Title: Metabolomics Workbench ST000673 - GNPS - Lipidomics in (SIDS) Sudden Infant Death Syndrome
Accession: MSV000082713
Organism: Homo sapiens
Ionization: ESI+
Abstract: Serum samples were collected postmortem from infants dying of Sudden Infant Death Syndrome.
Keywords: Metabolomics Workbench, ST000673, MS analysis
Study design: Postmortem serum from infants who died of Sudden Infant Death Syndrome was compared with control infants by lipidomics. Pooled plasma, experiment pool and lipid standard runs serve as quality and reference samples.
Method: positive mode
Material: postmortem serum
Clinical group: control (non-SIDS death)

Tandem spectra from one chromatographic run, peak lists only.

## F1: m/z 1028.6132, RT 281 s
509.185	5
565.244	9
621.306	100
638.334	39
1028.615	15

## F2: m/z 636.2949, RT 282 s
349.154	15
509.180	28
565.236	87
619.206	15
619.288	90
621.282	8
621.310	100

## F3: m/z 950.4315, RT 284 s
330.188	2
509.184	5
565.246	13
621.308	100
638.333	41
640.286	2
945.389	3
950.434	70

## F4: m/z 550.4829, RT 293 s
62.067	1
88.076	1
88.113	41
102.125	1
119.087	2
132.113	1
132.138	5
160.106	2
165.091	12
373.301	2
429.370	14
433.367	4
460.410	2
488.796	2
488.941	3
490.241	1
490.264	5
490.331	1
492.305	3
497.441	7
507.374	8
509.317	4
515.361	1
515.434	7
532.408	6
532.796	3
533.286	2
550.480	100

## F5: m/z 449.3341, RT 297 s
59.062	36
59.084	2
151.027	1
166.101	1
237.105	1
350.342	2
431.350	2
431.378	3
431.416	1
449.337	100

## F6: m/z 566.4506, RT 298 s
104.108	5
184.074	3
381.129	5
437.189	15
493.250	24
510.194	2
549.312	99
566.454	100

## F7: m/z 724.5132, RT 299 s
88.114	4
99.095	3
100.110	8
102.129	14
103.088	5
104.110	3
119.089	13
184.074	13
337.286	3
441.209	3
519.429	7
541.418	28
587.281	4
609.506	6
619.153	4
623.312	14
623.339	6
625.461	6
664.160	6
664.173	10
664.421	14
665.393	7
665.419	41
683.229	100
707.399	15
707.413	28
707.503	4

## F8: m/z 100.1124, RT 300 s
53.041	3
53.050	3
55.058	100
83.088	76
100.114	87

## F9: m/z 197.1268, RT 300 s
113.036	19
113.043	6
113.063	11
113.951	25
114.957	17
141.092	9
154.969	7
155.079	50
155.090	26
155.981	15
167.087	5
179.060	14
197.127	100

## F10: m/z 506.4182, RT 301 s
74.099	11
88.114	55
116.143	3
377.101	5
448.389	5
448.415	3
506.419	100

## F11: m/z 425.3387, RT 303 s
59.062	2
100.114	1
109.100	3
121.101	1
127.080	2
133.084	5
161.128	1
178.117	1
216.979	2
239.146	9
240.147	7
326.300	4
342.162	3
342.255	7
365.269	16
390.395	7
407.395	2
408.330	9
408.372	2
408.397	3
425.339	100

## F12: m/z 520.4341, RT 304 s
88.113	79
89.065	3
100.112	3
102.130	5
185.151	3
377.081	2
413.270	2
478.190	2
503.303	2
503.339	4
520.433	100

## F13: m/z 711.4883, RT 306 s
59.063	8
88.110	3
90.097	3
295.217	1
570.469	5
651.113	7
693.541	4
711.488	100

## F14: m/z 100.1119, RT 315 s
53.042	6
55.057	100
59.067	4
83.088	68
100.114	84

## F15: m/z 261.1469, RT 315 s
88.118	5
98.978	100
99.980	51
140.004	16
141.001	36
142.096	27
158.998	9
159.034	43
159.994	14
160.006	24
160.037	38
201.017	5
201.064	37
219.052	6
226.179	34
244.118	12

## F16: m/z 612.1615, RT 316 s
207.035	4
223.063	31
267.009	6
281.051	92
297.083	51
299.061	18
355.071	100
371.098	5
371.111	3
373.079	4
487.050	4
505.075	4
595.133	14
595.363	5
612.162	97

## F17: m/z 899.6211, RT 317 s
100.115	8
639.470	4
645.304	4
697.503	3
698.536	3
734.359	6
795.516	7
837.473	15
839.455	3
899.627	100

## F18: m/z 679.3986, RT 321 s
59.064	6
184.073	12
185.074	2
415.169	1
618.187	1
619.184	6
621.344	8
679.395	100

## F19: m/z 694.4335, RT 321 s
74.098	6
219.176	2
413.261	2
553.458	2
579.529	87
595.363	2
621.341	29
634.169	8
694.428	100

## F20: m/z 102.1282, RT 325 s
57.074	2
58.068	10
60.048	73
60.085	20
72.084	2
74.099	7
84.083	2
102.129	100

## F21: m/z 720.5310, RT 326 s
100.113	7
149.020	2
184.074	11
205.088	2
225.068	1
273.115	1
313.145	3
346.020	1
391.279	4
391.298	1
417.145	2
500.471	5
500.491	2
518.491	13
573.438	1
573.458	4
579.508	1
579.533	2
616.174	9
621.330	8
621.352	3
660.217	3
680.408	3
690.996	15
691.462	1
691.505	5
703.455	2
720.532	100

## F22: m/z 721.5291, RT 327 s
59.065	1
83.093	2
100.110	5
101.107	3
184.074	12
205.090	1
280.268	4
469.363	6
502.480	1
518.486	4
574.463	5
580.555	2
616.178	47
621.340	4
686.519	13
691.505	4
721.530	100

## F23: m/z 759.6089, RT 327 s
124.995	3
184.073	100
185.077	13
430.381	3
576.511	7
640.456	5
699.537	20
701.557	92
741.559	7

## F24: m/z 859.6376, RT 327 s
413.266	100
469.365	17
799.534	2
859.629	49

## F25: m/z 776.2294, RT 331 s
184.073	33
185.075	3
223.066	4
266.999	4
281.051	11
297.083	8
340.293	4
341.017	12
355.071	29
371.102	37
429.088	18
445.122	20
503.110	10
519.131	5
571.470	3
591.350	2
593.452	13
593.485	3
594.168	2
616.177	12
617.182	22
638.181	3
664.457	2
716.272	3
717.426	5
717.456	7
741.188	11
776.232	100

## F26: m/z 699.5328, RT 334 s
146.979	2
184.065	1
494.485	4
516.464	11
516.491	7
519.480	2
639.177	5
640.467	32
681.573	1
682.421	1
699.538	100

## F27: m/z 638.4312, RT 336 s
88.113	23
223.052	1
279.115	2
335.177	2
453.121	2
509.185	9
523.466	1
565.242	7
621.309	35
638.432	100

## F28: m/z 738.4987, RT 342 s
88.114	4
184.070	5
311.237	2
337.278	6
393.246	5
549.473	3
553.498	3
555.495	13
579.528	5
597.489	100
623.501	51
651.363	4
679.487	11
697.339	3
721.449	3
721.479	14

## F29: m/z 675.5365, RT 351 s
86.100	1
184.073	32
558.164	1
615.177	14
616.181	24
617.146	1
617.174	7
617.199	3
657.522	1
675.537	100

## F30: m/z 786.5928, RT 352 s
184.073	15
185.079	1
575.502	1
601.513	4
603.489	1
645.484	1
667.486	3
703.565	1
725.555	1
726.559	16
727.481	1
786.595	100
